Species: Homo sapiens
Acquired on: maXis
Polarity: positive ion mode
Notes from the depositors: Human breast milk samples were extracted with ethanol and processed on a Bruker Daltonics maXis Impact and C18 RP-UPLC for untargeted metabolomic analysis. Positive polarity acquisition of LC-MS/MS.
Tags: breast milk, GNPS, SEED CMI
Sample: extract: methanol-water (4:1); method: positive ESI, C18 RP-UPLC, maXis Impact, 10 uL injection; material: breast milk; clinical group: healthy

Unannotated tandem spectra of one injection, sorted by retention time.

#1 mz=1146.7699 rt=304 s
60-100%	226.1169
25-60%	183.1495
5-25%	169.1315	198.1223	211.1432	245.1292	268.1656	323.1706	327.1650	340.1816	410.2393	436.2527	624.3773	1143.6305

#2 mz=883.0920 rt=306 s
60-100%	226.1182
25-60%	183.1481	211.1436
5-25%	115.0843	169.1357	198.1224	227.1032	245.1247	309.1528	323.1720	339.2024	436.2491	453.2416	624.3677

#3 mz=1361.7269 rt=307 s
60-100%	226.1163	436.2549
25-60%	183.1476	198.1229	323.1743	410.2370	624.3710
5-25%	115.0844	226.1532	368.2285	453.2444	465.2092	511.2896	1143.6606

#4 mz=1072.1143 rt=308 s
60-100%	226.1175
25-60%	183.1490	211.1428	323.1713	354.1779	436.2549	598.3044	640.3770
5-25%	198.1244	327.1648	624.3694	640.8857	697.3678	753.4440

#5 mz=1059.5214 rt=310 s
60-100%	226.1182
25-60%	211.1440
5-25%	169.1319	183.1509	198.1237	245.1315	261.1219	268.1712	324.2298	354.1745	410.2383	436.2570	452.2836	453.2442

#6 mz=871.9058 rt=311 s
60-100%	226.1176
25-60%	183.1492	211.1431
5-25%	136.0755	169.1321	198.1197	226.1552	227.1173	228.1334	261.1211	323.1695	339.2016	354.1744	410.2387

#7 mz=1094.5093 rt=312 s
60-100%	183.1466	226.1176	286.1397
25-60%	211.1439	217.1306	226.1507	268.1281	323.1729	371.2266	381.2104	399.2206	436.2547	507.2237	511.2860

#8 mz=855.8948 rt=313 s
60-100%	226.1183
25-60%	183.1471	198.1242	211.1418	323.1702	339.1976	354.1763	753.4363
5-25%	84.0430	129.1023	185.0917	212.1466	226.1531	436.2509

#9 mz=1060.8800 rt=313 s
60-100%	226.1191
25-60%	183.1471	198.1239	211.1449	268.1621
5-25%	110.0752	169.1311	214.1581	340.1573	344.1949	354.1707	367.2340	436.2501	578.3058

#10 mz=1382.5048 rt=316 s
60-100%	1363.7273
25-60%	183.1485	226.1178	268.1658	340.1615	367.2338	410.2400	437.2190	460.2133	465.2102	473.2398	578.2922	738.9042	1364.7208

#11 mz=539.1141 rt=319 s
60-100%	539.1134
5-25%	157.0971	175.0974	272.9644	360.9522	382.8888	395.0936	421.0793	422.0914	450.0917	455.1040	480.1041	481.1058	509.0992

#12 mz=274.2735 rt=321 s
60-100%	274.2713
25-60%	256.2619
5-25%	106.0375	111.9929	201.9843	212.2418	257.2629
0-5%	84.9610	146.0193	167.0233	172.0370	191.0229	245.0728	257.1462

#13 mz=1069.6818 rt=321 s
60-100%	211.1431	226.1176
25-60%	183.1472	268.1692	323.1710	327.1673	436.2503	624.3680
5-25%	309.1573	325.1909	354.1811	422.2380	448.2253	905.4916

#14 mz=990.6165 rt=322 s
60-100%	183.1476	226.1182
25-60%	211.1430	354.1744
5-25%	198.1239	226.1615	228.1310	245.1267	323.1731	436.2529	453.2401	598.3120	624.3701	862.4789

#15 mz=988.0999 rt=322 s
60-100%	226.1170
25-60%	211.1438	436.2554
5-25%	84.0444	129.1010	183.1493	197.1279	198.1215	309.1593	323.1719	448.2276	507.2188	511.2860	697.3757

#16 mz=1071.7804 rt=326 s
60-100%	226.1195
25-60%	183.1468	211.1429	268.1640	324.2314	436.2543	511.2867	946.5257
5-25%	169.1314	198.1220	282.1872	453.2486	470.2482	697.3553

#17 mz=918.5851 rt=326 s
60-100%	226.1180
25-60%	183.1468	323.1693	327.1676	354.1759	436.2477
5-25%	110.0679	129.1037	211.1431	217.1354	226.1567	252.1051	309.1590	507.2210

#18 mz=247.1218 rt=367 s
60-100%	211.0995	247.1194
25-60%	131.9748	135.0733	169.1509	229.1164	230.1155
5-25%	145.0168	172.0277	187.0296	187.0804	189.1095	207.0485	215.7957

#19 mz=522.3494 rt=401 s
60-100%	184.0736
5-25%	104.1068	339.2861	458.9515	522.3566
0-5%	105.1171	125.0177	207.9297	292.9561	324.8873	381.4320	395.8528	404.4656	453.9806

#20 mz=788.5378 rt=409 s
60-100%	184.0711	603.5309
5-25%	185.0739	195.1731	245.2287	306.8905	337.2665	340.9698	397.9200	467.0998	552.6732	584.7927	604.5357	606.5453

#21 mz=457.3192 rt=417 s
60-100%	275.1526
25-60%	293.1626
5-25%	239.1308	257.1419	276.1564	277.1861	311.1725
0-5%	149.0140	164.0621	252.8919	258.1458	278.1933	294.1680	295.1639

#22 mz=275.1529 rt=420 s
60-100%	275.1512
25-60%	239.1321
5-25%	78.9855	146.9276	149.0296	191.9400	203.0393	235.2027	238.8694	251.1193	257.1471	273.1100

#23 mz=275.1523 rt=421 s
60-100%	275.1533
25-60%	239.1316
5-25%	130.9967	157.9714	169.0147	171.1091	177.0457	180.9601	181.0181	223.1231	257.1496	258.1512	273.1594

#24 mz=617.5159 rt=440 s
60-100%	315.1586	540.0042	617.5102
25-60%	184.0737	202.9414	273.1358	307.2083	321.2328	335.1992	353.9463	393.9586	409.8862	455.9850	511.1290

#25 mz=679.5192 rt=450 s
60-100%	351.2526
5-25%	154.0168	184.0768	254.0731	292.2363	339.3031	352.2526	353.2650	440.1527	472.7842	482.8578	531.5905	591.9819	624.8677

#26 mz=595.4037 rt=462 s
60-100%	317.1786	335.1891
5-25%	318.1807	336.1916
0-5%	121.1024	242.0683	313.2725	319.1927	323.1912	335.2469	337.1976	339.2158	353.2082	501.2570

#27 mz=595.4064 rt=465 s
60-100%	335.1908
25-60%	317.1805
5-25%	313.2742	318.1817	336.1940	339.2946	353.2010
0-5%	186.9898	301.1991	314.2791	319.1700	336.3328	337.1844	358.1994

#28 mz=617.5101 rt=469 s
60-100%	184.0742
25-60%	617.5124
5-25%	232.0911	254.9326	335.1858	338.2183	341.1773	350.6783	367.9579	393.9719	455.9856	478.0171	540.0007	551.3506

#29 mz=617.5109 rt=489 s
60-100%	617.5101
25-60%	335.1628	337.1677
5-25%	167.0358	185.0082	203.0205	245.0394	313.2791	334.1642	336.1678	338.1779	357.2351	455.9827	540.0098

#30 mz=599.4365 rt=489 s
60-100%	337.2052
25-60%	319.1942	355.2167
5-25%	320.2001	338.2098	356.2171
0-5%	97.1036	112.1219	184.0689	190.9826	313.2630	341.2012	360.2259	557.3540

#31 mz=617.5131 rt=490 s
60-100%	617.5077
25-60%	335.1644
5-25%	227.0430	239.0517	313.2765	334.1700	337.1656	338.1625	339.1666	339.2222	353.1862
0-5%	240.0630	335.2570	352.1814

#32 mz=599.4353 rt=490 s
60-100%	337.2059
25-60%	319.1949
5-25%	320.2018	338.2080	339.2077	355.2177	356.2198
0-5%	91.0553	233.0307	272.9687	321.2211	340.2968	357.2368	367.1891

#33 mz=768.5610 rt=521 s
60-100%	627.5378
25-60%	184.0734	341.3049	628.5320
5-25%	161.1378	164.0083	187.0796	203.1778	339.2888	361.2728	393.2949	625.5237	626.5062	629.5671

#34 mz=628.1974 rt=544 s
60-100%	299.0631	355.0703
25-60%	223.0653	225.0500	285.0095	359.0335
5-25%	267.0021	268.9767	281.0513	300.0626	303.0168	356.0740	357.0697	371.1008

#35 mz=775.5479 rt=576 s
60-100%	184.0749
25-60%	633.5732
5-25%	97.0659	164.0109	233.1767	387.2890	447.2880	505.3451	506.3352	563.3792	621.4250	631.5696	634.5887	679.4669

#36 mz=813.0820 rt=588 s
60-100%	184.0737
5-25%	175.1325	368.2688	389.2477	390.2531	447.2891	505.3359	563.3850	564.3782	621.4302	679.4616	680.4740	795.5370	796.5486

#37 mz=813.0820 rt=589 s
60-100%	184.0724
5-25%	125.0015	175.1329	208.0010	233.1718	331.2063	389.2492	391.2565	447.2943	503.3255	563.3752	621.4155	629.5530	738.5144

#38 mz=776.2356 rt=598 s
60-100%	299.0621	355.0721
25-60%	285.0087	356.0706	359.0304
5-25%	223.0667	225.0464	281.0521	300.0647	341.0182	357.0661	371.1052	373.0868	429.0894

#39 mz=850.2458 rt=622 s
60-100%	355.0710
25-60%	359.0285	429.0879
5-25%	223.0658	281.0522	299.0601	341.0182	356.0706	357.0648	371.1031	372.1075	373.0763	415.0302	445.1219

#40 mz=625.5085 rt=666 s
60-100%	622.0309	623.0279
5-25%	115.9619	287.9432	373.2591	413.9805	415.9730	455.9961	477.9924	540.0104	559.0233
0-5%	205.9666	228.0516	355.0707
